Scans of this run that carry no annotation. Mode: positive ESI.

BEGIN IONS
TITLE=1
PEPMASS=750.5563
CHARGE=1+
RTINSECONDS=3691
184.028 99
185.022 26
186.036 8
359.288 3
361.365 4
364.289 21
365.340 2
387.393 13
390.383 23
392.267 6
565.792 2
607.776 2
609.708 13
626.683 100
627.392 4
663.688 2
677.555 2
690.733 3
691.765 3
694.726 3
718.847 2
731.802 5
732.680 23
733.817 5
END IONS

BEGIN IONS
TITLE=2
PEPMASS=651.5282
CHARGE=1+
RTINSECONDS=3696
135.120 3
151.188 2
165.180 3
177.186 5
179.167 4
191.212 4
205.186 6
259.301 19
260.298 14
261.300 19
262.296 3
269.295 3
270.272 3
287.274 3
361.392 2
362.373 2
363.368 45
364.366 50
365.370 34
391.389 64
392.377 100
393.338 68
393.947 4
403.328 5
404.350 4
405.373 15
406.356 4
633.735 4
END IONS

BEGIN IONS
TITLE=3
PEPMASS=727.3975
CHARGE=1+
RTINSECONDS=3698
139.155 2
153.150 3
333.372 37
334.400 15
335.390 20
340.024 19
341.091 7
342.102 26
351.315 97
352.396 68
353.404 74
354.305 4
596.863 3
608.667 3
609.747 2
628.747 2
667.641 2
668.791 3
669.621 3
670.619 3
701.096 3
709.451 58
710.434 100
END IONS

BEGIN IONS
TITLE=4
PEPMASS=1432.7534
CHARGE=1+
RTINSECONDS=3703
309.342 21
414.422 39
476.514 32
515.479 21
608.566 20
643.668 31
731.700 23
743.533 28
850.741 20
994.680 21
1085.313 46
1150.461 48
1164.591 25
1250.026 22
1270.197 29
1314.924 28
1335.166 20
1345.384 27
1373.147 36
1374.494 50
1382.752 45
1390.953 35
1394.856 54
1396.256 21
1401.103 29
1403.180 75
1415.180 100
1418.847 36
END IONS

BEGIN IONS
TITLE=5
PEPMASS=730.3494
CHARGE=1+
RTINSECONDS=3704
339.312 24
392.308 100
392.987 5
711.925 6
712.673 19
713.543 2
END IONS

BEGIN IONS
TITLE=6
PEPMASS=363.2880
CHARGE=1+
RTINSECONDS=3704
103.141 7
109.136 17
111.133 5
117.065 100
117.997 4
123.164 9
125.157 7
137.161 7
147.130 4
149.180 16
151.197 15
163.201 16
171.192 3
191.183 78
195.159 6
199.187 5
201.202 4
205.250 19
229.287 4
231.227 5
243.214 4
247.099 35
261.312 32
265.280 9
271.265 90
272.081 7
307.308 54
345.397 17
END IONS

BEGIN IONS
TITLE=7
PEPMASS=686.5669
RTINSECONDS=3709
149.044 38
167.055 10
221.084 47
222.084 14
223.078 16
225.043 42
227.038 13
239.094 30
281.051 13
285.009 15
287.006 11
299.061 18
301.059 13
341.017 54
342.017 28
343.015 56
355.069 71
356.069 40
357.067 84
359.027 87
360.028 47
361.025 94
429.087 49
430.088 37
431.086 100
477.000 13
629.519 21
630.531 10
END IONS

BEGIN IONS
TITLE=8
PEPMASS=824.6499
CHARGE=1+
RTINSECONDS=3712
184.019 80
641.641 5
683.684 100
764.702 4
765.655 37
806.754 6
807.718 2
END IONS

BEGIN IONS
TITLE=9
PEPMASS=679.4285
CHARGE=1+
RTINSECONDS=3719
511.279 3
567.326 31
623.374 100
624.062 3
660.787 4
661.701 5
END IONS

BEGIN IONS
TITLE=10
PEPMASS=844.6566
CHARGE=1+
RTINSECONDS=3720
184.006 22
185.132 5
231.120 3
367.309 9
385.388 5
460.533 15
476.535 3
501.396 11
517.544 3
589.706 4
597.575 9
659.707 100
660.795 4
664.810 10
703.797 7
784.836 12
785.653 77
786.734 15
798.863 5
800.932 3
801.810 11
808.965 7
809.853 4
812.933 9
826.196 3
826.994 42
827.896 18
835.773 6
END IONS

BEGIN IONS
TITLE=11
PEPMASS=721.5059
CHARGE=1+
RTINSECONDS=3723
184.043 100
185.026 7
255.241 12
256.199 10
257.254 5
323.317 4
353.338 3
451.421 3
578.706 3
579.632 13
580.682 24
604.695 6
605.695 4
606.624 4
633.226 4
660.824 8
661.746 9
662.773 8
663.645 6
665.596 7
678.581 3
685.847 9
686.852 7
688.615 4
689.788 16
702.742 35
703.718 58
704.651 19
END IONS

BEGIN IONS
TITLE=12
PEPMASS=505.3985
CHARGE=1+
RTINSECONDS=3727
125.107 27
137.164 49
139.130 27
151.146 57
165.210 33
169.209 19
206.222 20
223.172 19
253.075 26
281.277 57
282.309 32
283.150 51
351.401 37
361.411 22
379.454 51
393.472 25
407.488 30
417.246 34
433.477 20
445.448 19
447.415 63
449.537 50
469.540 61
473.532 23
477.557 44
486.858 67
488.545 100
496.859 35
END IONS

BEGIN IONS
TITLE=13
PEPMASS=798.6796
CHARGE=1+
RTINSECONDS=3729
124.999 2
184.073 100
185.077 2
309.278 16
END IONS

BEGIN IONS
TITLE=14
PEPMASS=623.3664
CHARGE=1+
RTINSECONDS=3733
567.351 7
604.713 66
605.686 100
606.622 3
END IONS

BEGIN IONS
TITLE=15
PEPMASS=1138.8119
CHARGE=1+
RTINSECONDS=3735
530.659 47
536.401 28
538.799 31
603.591 25
631.700 25
766.734 37
772.571 27
794.036 22
800.788 25
838.911 21
881.861 22
913.748 22
937.217 26
980.738 25
1009.053 27
1019.370 36
1027.831 29
1039.061 23
1067.074 24
1079.109 42
1082.154 33
1095.123 28
1102.917 54
1107.114 78
1109.251 32
1121.014 100
1122.189 75
1123.940 61
END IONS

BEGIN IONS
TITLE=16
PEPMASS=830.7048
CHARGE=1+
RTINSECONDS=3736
120.966 6
124.999 3
146.981 2
164.008 7
184.073 100
185.076 21
186.077 12
307.297 3
519.283 3
689.581 3
787.556 5
END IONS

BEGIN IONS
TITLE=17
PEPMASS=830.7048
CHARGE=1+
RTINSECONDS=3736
184.029 11
184.970 4
185.958 2
311.309 2
414.400 3
446.424 2
537.325 2
645.725 4
650.780 3
668.730 100
669.744 3
689.661 9
707.702 3
770.997 5
771.643 15
772.744 2
787.635 42
788.600 3
798.805 2
812.845 24
813.823 6
END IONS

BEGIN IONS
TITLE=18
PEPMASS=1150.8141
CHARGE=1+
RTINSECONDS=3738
418.338 7
450.361 9
522.440 15
523.348 10
524.448 11
542.720 13
587.171 7
604.627 9
627.832 9
644.910 7
651.575 9
787.859 9
790.634 12
802.981 10
840.801 10
951.186 7
966.980 9
993.969 9
996.975 14
1014.908 7
1017.970 8
1034.996 9
1090.874 21
1107.014 17
1115.044 18
1124.223 7
1132.999 100
1133.982 18
END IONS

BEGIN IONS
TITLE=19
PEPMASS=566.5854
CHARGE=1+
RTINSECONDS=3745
95.085 2
98.096 3
112.112 3
239.236 2
267.268 100
280.299 7
282.279 5
283.282 3
284.294 3
294.315 6
295.300 3
296.294 3
296.330 2
298.310 16
300.327 6
310.309 5
311.313 3
312.326 24
548.576 48
566.582 73
END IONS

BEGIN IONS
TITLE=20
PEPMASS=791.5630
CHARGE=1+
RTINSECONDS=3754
184.027 41
184.990 9
186.051 3
605.629 12
606.646 100
650.583 5
667.674 7
731.792 3
748.596 3
773.788 7
END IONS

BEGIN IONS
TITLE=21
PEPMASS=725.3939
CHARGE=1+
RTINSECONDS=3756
333.360 31
339.967 26
351.351 100
361.288 2
364.279 9
365.225 2
594.795 4
608.817 4
627.637 4
666.605 4
669.633 6
706.833 8
708.187 67
END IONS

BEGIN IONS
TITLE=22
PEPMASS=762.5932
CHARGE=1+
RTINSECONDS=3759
184.012 100
184.934 12
186.053 2
281.050 2
282.051 2
283.038 3
378.292 2
431.147 3
505.288 4
506.216 4
507.131 3
577.586 31
578.571 3
621.705 3
743.752 3
744.803 10
745.746 2
END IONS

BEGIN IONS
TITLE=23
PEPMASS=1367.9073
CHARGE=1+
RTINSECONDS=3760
636.672 13
698.272 30
713.629 13
739.639 19
778.714 20
971.734 13
978.685 13
995.720 20
1069.895 17
1126.642 22
1161.904 15
1184.079 14
1193.247 18
1226.077 13
1262.256 18
1264.911 13
1275.413 16
1306.989 13
1308.096 18
1310.134 30
1312.314 18
1323.267 14
1334.008 16
1335.592 20
1336.251 13
1338.598 16
1349.324 49
1350.439 100
END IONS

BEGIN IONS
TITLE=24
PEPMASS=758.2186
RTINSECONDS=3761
147.065 4
149.045 44
167.055 10
184.073 100
221.084 34
223.063 3
225.043 23
239.095 19
281.051 65
285.009 7
295.103 6
299.061 94
326.965 2
341.017 34
344.976 9
355.069 50
359.028 57
367.320 7
400.984 3
415.036 58
429.088 37
475.003 7
503.107 16
END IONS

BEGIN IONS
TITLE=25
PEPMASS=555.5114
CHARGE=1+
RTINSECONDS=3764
145.025 5
158.047 2
173.080 31
201.106 100
201.933 5
203.124 3
217.151 2
219.216 9
243.169 5
311.333 2
497.521 3
499.458 4
520.644 4
536.696 8
537.597 20
538.585 17
END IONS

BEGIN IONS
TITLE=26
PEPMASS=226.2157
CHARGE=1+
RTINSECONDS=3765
100.136 37
122.110 5
141.100 29
150.118 27
151.038 2
152.164 5
166.137 67
167.137 100
168.072 12
180.228 5
184.228 5
193.218 2
198.187 2
208.228 36
209.245 16
END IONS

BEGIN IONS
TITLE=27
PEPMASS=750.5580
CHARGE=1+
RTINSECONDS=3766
124.999 3
146.981 3
184.073 100
185.076 24
186.077 9
626.583 13
END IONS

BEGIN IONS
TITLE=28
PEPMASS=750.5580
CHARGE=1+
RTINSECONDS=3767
184.037 100
184.975 25
186.045 9
353.252 6
359.306 6
361.280 9
364.274 56
365.277 4
367.379 5
387.257 19
390.303 41
392.410 15
493.251 4
565.683 7
609.605 9
626.665 95
627.430 4
663.639 7
690.803 5
691.702 5
692.688 4
705.685 7
707.579 8
717.861 6
718.772 9
731.986 19
732.755 54
733.727 10
END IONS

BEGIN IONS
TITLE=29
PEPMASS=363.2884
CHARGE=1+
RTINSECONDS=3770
99.111 41
109.082 16
117.044 100
123.113 11
125.163 11
135.116 16
137.176 19
149.039 26
157.170 8
163.184 27
165.174 22
171.086 18
177.162 10
179.204 15
191.185 89
205.166 36
223.238 12
247.085 85
261.313 31
265.120 19
271.275 74
289.329 11
303.328 8
305.319 7
307.265 82
321.233 11
345.287 57
346.280 16
END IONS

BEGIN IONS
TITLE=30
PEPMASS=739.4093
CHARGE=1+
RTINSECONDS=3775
339.987 19
347.348 30
365.366 100
370.398 34
379.437 2
608.730 20
615.650 2
641.719 2
679.707 3
680.643 3
683.625 3
720.861 12
722.188 74
END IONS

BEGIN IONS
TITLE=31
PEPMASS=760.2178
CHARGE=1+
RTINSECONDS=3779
149.044 74
151.041 11
167.055 21
184.073 100
221.084 40
225.042 31
239.094 21
281.050 54
282.051 20
283.048 27
299.061 81
300.061 29
301.058 41
341.016 29
342.017 15
343.015 23
344.975 12
346.973 11
355.069 27
356.069 16
357.066 25
359.027 46
360.028 27
361.025 41
415.035 27
416.035 17
417.034 34
431.085 12
END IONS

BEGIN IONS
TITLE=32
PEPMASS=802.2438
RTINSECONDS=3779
184.007 100
185.008 8
661.671 3
759.699 5
783.835 30
784.915 18
END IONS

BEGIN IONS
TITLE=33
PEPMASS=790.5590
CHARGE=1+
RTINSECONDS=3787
184.048 100
185.023 14
185.996 3
283.261 10
605.619 66
649.605 8
666.697 5
747.633 2
771.813 5
772.823 7
END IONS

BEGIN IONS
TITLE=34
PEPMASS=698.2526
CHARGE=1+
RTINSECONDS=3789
147.065 5
149.045 61
167.055 15
207.032 9
209.011 4
221.084 100
225.042 79
227.021 3
239.094 57
281.051 34
295.103 42
299.061 47
311.294 6
312.297 4
313.113 7
355.069 11
359.028 3
369.121 19
END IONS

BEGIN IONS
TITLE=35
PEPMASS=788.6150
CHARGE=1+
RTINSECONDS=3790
184.075 100
185.057 5
603.652 11
647.702 16
769.822 4
770.815 7
END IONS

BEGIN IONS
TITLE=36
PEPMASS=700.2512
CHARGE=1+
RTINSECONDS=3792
149.044 77
150.043 8
151.041 12
167.055 19
207.031 10
221.084 100
222.084 25
223.080 31
225.042 91
226.042 22
227.039 30
239.094 61
240.095 16
241.091 19
281.050 28
282.051 10
283.047 16
295.102 35
296.104 13
297.099 20
299.061 40
300.062 16
301.058 22
355.069 8
357.066 7
369.120 11
370.122 7
371.118 12
END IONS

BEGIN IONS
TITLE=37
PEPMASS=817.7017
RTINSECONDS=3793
184.018 100
185.026 24
186.025 8
799.790 28
END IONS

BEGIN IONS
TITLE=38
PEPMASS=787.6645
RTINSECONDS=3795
184.030 100
185.048 4
493.549 4
646.653 3
755.809 4
768.891 3
769.763 23
END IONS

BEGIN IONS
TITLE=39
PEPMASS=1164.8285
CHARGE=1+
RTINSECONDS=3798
465.791 18
503.474 40
537.714 20
538.530 54
544.655 19
562.491 27
642.552 37
727.296 18
762.881 24
767.966 23
777.749 30
811.159 28
816.847 31
909.187 19
924.109 19
930.133 19
982.839 18
1002.987 44
1048.957 32
1052.437 32
1090.814 21
1105.246 22
1106.160 42
1121.062 27
1133.123 70
1135.387 23
1146.337 21
1147.132 100
END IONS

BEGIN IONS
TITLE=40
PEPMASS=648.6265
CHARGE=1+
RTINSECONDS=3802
612.728 5
630.651 100
631.524 4
END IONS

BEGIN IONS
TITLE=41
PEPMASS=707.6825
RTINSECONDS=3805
184.073 16
185.076 3
327.077 4
328.081 5
329.083 3
453.218 9
454.221 29
455.224 25
579.357 6
580.362 49
581.365 100
707.685 3
END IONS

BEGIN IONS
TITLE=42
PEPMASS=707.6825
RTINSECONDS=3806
453.246 3
454.299 8
455.275 4
579.451 17
580.444 92
581.429 100
582.381 3
689.740 4
END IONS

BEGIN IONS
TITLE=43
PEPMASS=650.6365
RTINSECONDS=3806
149.160 3
151.092 3
165.116 5
177.157 2
179.140 3
191.103 5
205.174 12
261.225 24
307.296 5
363.345 13
364.404 3
391.329 4
392.399 5
405.337 22
592.711 7
604.711 2
605.681 2
615.742 3
618.741 2
632.697 100
633.675 38
END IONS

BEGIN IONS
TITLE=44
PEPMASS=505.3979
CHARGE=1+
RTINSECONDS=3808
109.108 6
123.090 8
137.039 5
139.065 4
151.016 8
165.166 5
193.217 8
281.207 8
282.272 6
283.164 20
323.370 5
337.264 6
347.398 3
365.377 4
379.427 7
417.416 4
421.479 6
431.505 4
433.475 7
445.453 4
447.408 7
449.485 8
459.414 7
463.522 4
469.517 10
487.556 100
488.466 13
496.944 5
END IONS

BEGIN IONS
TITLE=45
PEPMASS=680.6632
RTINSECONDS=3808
95.087 16
125.976 20
244.852 16
263.232 19
282.280 24
300.286 20
325.717 16
374.918 19
383.313 56
407.317 27
416.017 17
445.428 19
575.502 26
654.604 20
662.640 100
END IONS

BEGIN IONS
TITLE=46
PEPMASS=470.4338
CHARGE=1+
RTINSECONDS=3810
338.380 100
453.388 67
END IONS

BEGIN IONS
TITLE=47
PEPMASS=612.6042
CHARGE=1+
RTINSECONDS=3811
264.236 100
264.839 6
355.073 3
356.091 2
357.077 5
366.395 6
594.691 4
595.556 6
END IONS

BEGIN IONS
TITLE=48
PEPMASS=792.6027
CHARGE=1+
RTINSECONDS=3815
184.073 100
185.076 17
186.077 9
262.253 3
264.267 11
651.532 2
END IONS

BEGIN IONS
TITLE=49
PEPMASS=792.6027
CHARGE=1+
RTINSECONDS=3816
184.056 36
185.151 7
262.292 4
264.182 9
493.460 13
508.500 4
542.587 4
605.617 14
606.671 15
607.635 100
608.648 8
612.674 21
614.684 5
630.649 15
651.618 80
668.668 10
705.743 7
732.745 4
733.755 12
734.742 7
736.564 5
746.718 4
749.107 4
749.795 5
760.765 10
762.595 10
774.709 61
775.719 14
END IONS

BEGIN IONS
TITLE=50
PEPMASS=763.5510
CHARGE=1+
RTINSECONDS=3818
184.053 100
185.007 31
186.139 8
283.132 8
378.413 16
387.477 8
407.319 9
408.466 13
507.250 10
508.193 8
578.629 11
579.626 68
580.714 6
623.632 62
639.761 9
640.698 69
704.775 12
705.602 93
706.817 22
719.206 9
720.825 6
731.861 9
732.763 16
745.765 32
746.781 94
747.683 24
755.047 18
755.914 20
END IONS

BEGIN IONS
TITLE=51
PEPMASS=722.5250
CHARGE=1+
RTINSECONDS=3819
184.050 16
185.119 5
364.419 11
404.435 6
405.390 7
454.462 4
455.315 4
466.475 4
580.549 5
581.600 5
594.641 9
595.534 20
596.565 8
604.720 7
607.775 7
659.810 4
661.811 10
662.675 11
663.632 17
664.769 9
665.708 4
686.668 9
687.721 10
689.758 9
690.783 11
703.837 27
704.807 90
705.653 100
END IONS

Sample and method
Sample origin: Homo sapiens
Instrument: LTQ Orbitrap Velos
Material: primary lung fibroblasts
Time: 0 h
Method: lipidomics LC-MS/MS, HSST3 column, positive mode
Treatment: icMERS-CoV infection
Dataset: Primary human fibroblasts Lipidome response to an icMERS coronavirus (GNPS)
